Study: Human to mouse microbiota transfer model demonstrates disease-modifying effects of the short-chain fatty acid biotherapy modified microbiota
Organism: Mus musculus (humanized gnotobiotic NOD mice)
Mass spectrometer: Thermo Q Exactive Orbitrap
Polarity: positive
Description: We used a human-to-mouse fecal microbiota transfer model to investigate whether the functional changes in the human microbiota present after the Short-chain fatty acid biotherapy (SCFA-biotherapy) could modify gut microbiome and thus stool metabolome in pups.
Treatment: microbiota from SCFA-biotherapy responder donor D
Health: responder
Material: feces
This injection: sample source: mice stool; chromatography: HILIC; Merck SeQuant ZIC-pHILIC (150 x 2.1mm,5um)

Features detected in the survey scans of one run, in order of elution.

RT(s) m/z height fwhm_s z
360 266.1024 4.3e6 37 -
360 324.1431 4.0e6 18 -
360 298.1286 2.9e6 25 -
360 252.0870 2.8e6 45 -
360 337.1398 2.4e6 15 -
360 308.1486 2.4e6 11 -
360 231.1343 2.4e6 22 -
360 296.1485 2.3e6 17 -
360 319.1265 2.2e6 8 -
360 295.1288 2.1e6 30 -
360 291.1460 2.1e6 9 -
360 309.1432 2.1e6 25 -
360 246.1239 2.1e6 7 -
360 261.1451 1.9e6 34 -
360 326.1228 1.9e6 23 -
360 198.1131 1.8e6 29 -
360 305.1497 1.8e6 15 -
360 366.1544 1.8e6 11 -
360 234.1340 1.8e6 37 -
360 237.1237 1.6e6 32 -
360 274.1286 1.6e6 48 -
360 320.1617 1.4e6 5 -
360 400.2696 1.4e6 7 -
360 397.1124 1.4e6 14 -
360 380.1718 1.4e6 20 -
360 229.1812 1.4e6 14 -
360 359.1611 1.3e6 21 -
360 305.1137 1.3e6 18 -
360 394.1498 1.3e6 29 -
360 257.1135 1.2e6 25 -
360 324.1076 1.2e6 38 -
360 302.1034 1.1e6 23 -
360 611.2663 1.1e6 9 -
360 242.1390 1.1e6 26 -
361 188.1286 5.1e6 12 -
361 309.0865 4.2e6 15 -
361 268.1180 3.8e6 32 -
361 369.1647 3.8e6 8 -
361 210.0765 3.7e6 12 -
361 229.1550 3.6e6 22 -
361 322.1272 3.4e6 22 -
361 240.0872 3.4e6 17 -
361 391.2087 2.8e6 9 -
361 170.0815 2.7e6 65 -
361 265.1185 2.6e6 30 -
361 260.1134 2.6e6 55 -
361 217.1550 2.5e6 11 -
361 325.0915 2.2e6 15 -
361 258.0798 2.1e6 10 -
361 243.1343 1.9e6 29 -
361 251.1030 1.9e6 30 -
361 340.1871 1.8e6 14 -
361 209.1540 1.8e6 8 -
361 344.1828 1.7e6 9 -
361 310.0913 1.6e6 18 -
361 111.0443 1.6e6 33 -
361 379.1517 1.6e6 26 -
361 262.1292 1.6e6 31 -
361 254.1143 1.5e6 17 -
361 323.1240 1.4e6 19 -
361 185.0813 1.3e6 25 -
361 286.1280 1.2e6 33 -
361 365.1441 1.2e6 64 -
361 375.1550 1.1e6 35 -
362 267.1341 2.7e6 28 -
362 228.0870 2.2e6 47 -
362 340.1383 2.1e6 44 -
362 227.1757 2.0e6 15 -
362 288.1430 1.9e6 40 -
362 328.1385 1.8e6 31 -
362 296.1619 1.5e6 12 -
362 284.1485 1.5e6 24 -
362 393.1675 1.4e6 14 -
362 396.1290 1.4e6 25 -
362 299.1600 1.3e6 26 -
362 406.1497 1.1e6 35 -
363 315.1555 1.7e6 25 -
363 281.1139 1.6e6 23 -
363 255.1547 1.2e6 14 -
364 182.0812 3.9e6 78 -
364 342.1536 3.5e6 24 -
364 224.0921 3.1e6 63 -
364 281.0921 2.6e6 28 -
364 192.0690 1.8e6 34 -
364 276.0874 1.5e6 32 -
364 329.1346 1.4e6 26 -
364 344.1316 1.3e6 25 -
364 301.1400 1.3e6 17 -
364 217.1186 1.1e6 34 -
364 287.1607 1.1e6 43 -
365 235.1080 5.4e6 27 -
365 352.1381 5.0e6 24 -
365 206.0848 2.9e6 14 -
365 306.1483 2.7e6 17 -
365 216.1235 2.6e6 39 -
365 140.0709 2.0e6 63 -
365 229.1184 2.0e6 47 -
365 277.1184 1.6e6 23 -
365 285.0759 1.1e6 41 -
365 375.1897 1.1e6 9 -
365 253.1184 1.7e6 52 -
365 248.0921 1.5e6 77 -
366 200.0923 5.9e6 52 -
366 203.1394 4.5e6 116 -
366 214.1079 3.2e6 76 -
366 233.1498 3.0e6 36 -
366 281.1498 2.8e6 67 -
366 264.1231 2.2e6 40 -
366 201.0763 2.1e6 24 -
366 241.1181 2.0e6 52 -
366 262.1076 1.9e6 64 -
366 324.1582 1.9e6 28 -
366 367.1506 1.7e6 15 -
366 333.1446 1.3e6 15 -
366 304.1385 1.3e6 44 -
366 291.1335 1.1e6 13 -
366 213.0975 1.1e6 27 -
367 270.0975 4.4e6 63 -
367 225.1236 4.3e6 57 -
367 196.0974 4.0e6 62 -
367 244.1183 3.5e6 58 -
367 284.1119 2.3e6 53 -
367 266.1248 2.3e6 48 -
367 262.1653 1.9e6 52 -
367 354.1544 1.8e6 36 -
367 204.1236 1.8e6 55 -
367 271.1123 1.7e6 27 -
367 334.0899 1.6e6 25 -
367 239.1029 1.2e6 35 -
367 398.1442 1.2e6 25 -
367 259.0750 1.1e6 24 -
368 258.1339 4.3e6 85 -
368 230.1028 4.1e6 79 -
368 286.1414 3.8e6 67 -
368 198.0767 2.4e6 60 -
368 194.0817 2.1e6 31 -
368 165.0549 1.8e6 25 -
368 183.1133 1.7e6 30 -
368 110.0602 1.6e6 59 -
368 338.1599 1.3e6 35 -
369 382.1488 5.2e6 35 -
369 294.0971 4.7e6 35 -
369 310.1285 4.7e6 42 -
369 296.1128 3.2e6 109 -
369 171.1131 2.4e6 96 -
369 225.0762 2.3e6 32 -
369 232.1183 2.0e6 30 -
369 217.0643 1.3e6 21 -
369 206.1026 1.2e6 15 -
369 140.0345 1.2e6 15 -
369 183.0657 1.1e6 48 -
370 174.1129 4.2e6 43 -
370 255.1337 3.1e6 41 -
370 242.1025 2.8e6 36 -
370 211.1080 2.3e6 30 -
370 312.1436 1.8e6 39 -
370 313.1392 1.4e6 11 -
370 368.1704 1.2e6 37 -
370 258.1455 1.1e6 36 -
370 246.1341 1.1e6 101 -
370 214.1186 1.1e6 43 -
371 100.0646 1.7e6 7 -
371 238.1286 1.3e6 51 -
371 273.0660 1.1e6 41 -
371 268.1298 1.1e6 25 -
372 235.0603 1.9e6 36 -
373 254.1026 4.1e6 109 -
373 222.0766 2.6e6 101 -
373 226.1190 2.6e6 60 -
373 370.1490 2.0e6 39 -
373 216.0871 1.3e6 70 -
374 151.0968 4.6e6 25 -
374 563.1378 4.1e6 19 -
374 202.1079 1.9e6 81 -
374 168.1135 1.5e6 28 -
374 168.0659 1.5e6 36 -
374 203.0920 1.3e6 42 -
374 138.0552 1.1e6 33 -
375 158.0815 3.7e6 81 -
375 257.0714 2.6e6 30 -
375 188.0923 2.2e6 75 -
375 168.1234 2.1e6 25 -
375 351.1679 1.8e6 15 -
375 199.1446 4.8e6 28 1
375 236.0924 3.3e6 51 -
375 309.0375 2.8e6 57 -
375 190.0503 2.1e6 37 -
375 132.1022 1.6e6 28 -
375 189.0696 1.4e6 25 -
375 282.1462 1.2e6 32 -
376 100.0880 1.6e6 12 -
376 228.0692 1.6e6 38 -
376 313.1121 1.4e6 22 -
376 337.1758 1.2e6 9 -
376 176.0921 1.2e6 33 -
376 564.1405 1.1e6 24 -
377 243.0867 5.3e6 31 -
377 283.1414 3.5e6 71 -
377 220.1183 2.0e6 65 -
377 213.1237 1.8e6 38 -
377 174.0765 1.7e6 64 -
377 256.1299 1.6e6 37 -
377 338.1384 1.4e6 38 -
377 192.1388 1.1e6 45 -
378 186.0766 5.0e6 79 -
378 213.0744 2.5e6 37 -
378 156.0658 2.4e6 71 -
378 334.1647 2.0e6 48 -
378 100.0691 1.3e6 9 -
379 169.0975 2.9e6 69 -
380 271.1294 1.9e6 52 -
380 383.1532 1.6e6 29 -
381 248.1141 1.8e6 57 -
381 283.1079 1.6e6 72 -
381 100.0823 1.2e6 8 -
382 141.1137 1.7e6 87 -
382 302.1228 1.3e6 35 -
383 197.0926 1.8e6 77 -
384 243.0981 1.6e6 38 -
384 100.0845 1.2e6 31 -
385 301.1033 1.5e6 59 -
386 127.0504 4.7e6 58 -
386 96.0444 2.0e6 62 -
386 130.1593 1.2e6 74 -
386 155.0818 4.4e6 85 -
386 180.0660 1.8e6 98 -
387 161.1006 3.0e6 64 -
387 235.1194 2.7e6 68 -
387 154.0866 1.5e6 15 -
389 124.0588 5.5e6 73 -
390 285.1575 1.4e6 70 -
390 128.0708 1.1e6 132 -
394 195.1231 2.2e6 8 -
394 240.0693 1.6e6 5 -
395 276.1810 2.0e6 5 -
396 188.1286 2.9e6 11 -
396 239.1394 2.4e6 11 -
396 310.1465 1.7e6 48 -
396 273.1227 1.1e6 10 -
397 269.1129 2.2e6 14 -
397 254.1503 5.6e6 16 -
397 100.0692 1.1e6 8 -
404 172.0972 3.4e6 88 -
406 134.0814 2.2e6 82 -
408 274.1006 1.3e6 46 -
408 237.0870 1.6e6 73 -
410 212.1039 2.6e6 80 -
415 199.1082 2.8e6 90 -
419 218.0928 2.1e6 49 -
419 295.0803 1.6e6 43 -
441 452.3221 1.6e6 67 -
441 103.0867 1.1e6 6 -
444 276.1960 2.0e6 50 -
446 310.2744 1.3e6 23 -
448 462.2601 1.4e6 17 -
450 257.0715 1.5e6 20 -
450 520.3680 1.4e6 10 -
451 144.9825 2.1e6 19 -
451 410.3270 1.3e6 19 1
451 146.9807 1.1e6 15 -
451 245.1864 1.6e6 21 -
451 524.3713 1.2e6 9 -
452 651.3609 1.7e6 15 -
452 195.1232 1.1e6 11 -
453 231.1707 3.7e6 11 -
453 326.1731 1.3e6 5 -
453 303.1706 1.2e6 12 -
454 149.0747 2.7e6 7 -
454 348.1439 2.3e6 11 -
454 274.1081 1.9e6 5 -
454 453.8458 1.6e6 10 -
454 621.3139 1.4e6 5 1
454 586.3431 1.4e6 5 -
454 235.0606 1.3e6 5 -
454 516.3004 1.2e6 8 -
455 279.1363 6.1e6 12 -
455 362.2541 5.1e6 5 -
455 400.1393 5.0e6 9 1
455 630.2980 3.4e6 5 -
455 426.3222 2.9e6 5 1
455 281.0923 2.4e6 15 -
455 291.1956 1.4e6 7 -
456 239.1395 4.2e6 11 -
456 355.1861 3.5e6 10 1
456 520.3378 2.9e6 7 1
456 701.4937 2.5e6 7 -
456 225.0764 1.7e6 15 -
456 434.1821 1.5e6 5 -
456 338.1222 1.5e6 5 -
456 512.2041 1.1e6 5 -
456 86.2071 1.1e6 4 -
457 611.2662 3.3e6 5 -
457 369.1661 2.2e6 7 -
457 522.3548 2.2e6 8 -
457 269.1134 1.3e6 7 -
457 557.2992 1.2e6 5 -
457 380.1718 1.2e6 5 -
458 235.1081 4.8e6 11 1
458 306.1334 2.7e6 8 -
458 350.1227 2.1e6 14 -
458 250.1921 1.8e6 5 -
458 169.0977 1.8e6 9 -
458 308.1494 1.6e6 14 -
458 329.1344 1.6e6 12 -
458 396.1292 1.5e6 16 -
458 423.1792 1.2e6 7 -
459 380.1340 5.9e6 10 1
459 253.0712 5.0e6 9 -
459 302.3060 4.4e6 9 -
459 243.0868 3.3e6 9 -
459 254.1503 3.1e6 8 -
459 338.1602 2.4e6 5 -
459 363.1551 2.3e6 10 -
459 362.1237 2.3e6 34 -
459 478.2944 2.2e6 5 -
459 367.1508 2.2e6 14 -
459 330.1542 2.1e6 5 -
459 304.1186 2.1e6 9 -
459 276.0893 2.0e6 33 -
459 242.1392 2.0e6 10 -
459 320.1129 2.0e6 11 -
459 480.3093 1.9e6 9 -
459 366.1552 1.8e6 10 -
459 280.1547 1.8e6 10 -
459 368.1704 1.5e6 6 -
459 316.1387 1.5e6 18 -
459 408.1666 1.5e6 18 -
459 304.1529 1.3e6 13 -
459 378.1187 1.2e6 12 -
459 388.1595 1.2e6 5 -
459 326.1421 1.1e6 13 -
460 639.3246 5.6e6 9 1
460 324.1433 5.5e6 10 -
460 237.1239 5.4e6 6 1
460 323.1236 5.1e6 5 -
460 352.1391 5.0e6 8 -
460 326.1588 5.0e6 5 -
460 336.2540 4.7e6 5 -
460 206.1182 4.6e6 5 -
460 263.1392 4.6e6 9 1
460 168.1137 4.4e6 5 -
460 287.1402 4.2e6 5 -
460 208.1339 4.1e6 5 -
460 298.0971 3.9e6 5 -
460 297.1812 3.9e6 5 -
460 296.1487 3.9e6 6 -
460 154.0870 3.7e6 6 -
460 280.1176 3.6e6 10 -
460 333.1441 3.5e6 8 -
460 402.2850 3.5e6 4 -
460 254.1390 3.4e6 11 -
460 268.1299 3.4e6 6 -
460 314.1225 3.4e6 47 -
460 196.1340 3.3e6 4 -
460 340.1376 3.3e6 14 -
460 412.2456 3.2e6 5 -
460 288.2903 3.2e6 13 -
460 278.1387 3.1e6 5 -
460 361.1397 3.0e6 6 1
460 266.1394 3.0e6 5 -
460 293.1496 3.0e6 6 -
460 278.1019 3.0e6 14 -
460 184.1086 2.8e6 7 -
460 337.1760 2.8e6 8 -
460 212.1285 2.7e6 8 -
460 520.2817 2.7e6 5 -
460 353.1708 2.7e6 10 -
460 283.1289 2.5e6 11 -
460 365.1712 2.5e6 8 -
460 178.0869 2.5e6 15 -
460 222.1134 2.4e6 5 -
460 391.2085 2.4e6 9 -
460 556.2986 2.4e6 11 -
460 477.1424 2.4e6 8 -
460 234.1499 2.4e6 5 -
460 396.1656 2.4e6 9 -
460 344.1836 2.3e6 7 -
460 319.1662 2.3e6 5 -
460 343.1297 2.3e6 8 -
460 301.1188 2.3e6 7 -
460 286.1285 2.3e6 9 -
460 473.2140 2.2e6 6 -
460 246.1128 2.1e6 10 -
460 364.1387 2.1e6 14 -
460 326.2695 2.1e6 6 -
460 200.1400 2.1e6 7 -
460 368.1335 2.1e6 23 -
460 317.1507 2.1e6 8 -
460 375.1559 2.0e6 11 -
460 350.2086 2.0e6 5 -
460 273.1233 2.0e6 11 -
460 336.2290 1.9e6 7 -
460 336.1449 1.9e6 11 -
460 251.1396 1.9e6 8 -
460 326.2083 1.8e6 8 -
460 304.1882 1.7e6 6 -
460 435.1784 1.6e6 38 -
460 302.1600 1.6e6 10 -
460 272.1493 1.6e6 8 -
460 291.1338 1.6e6 6 -
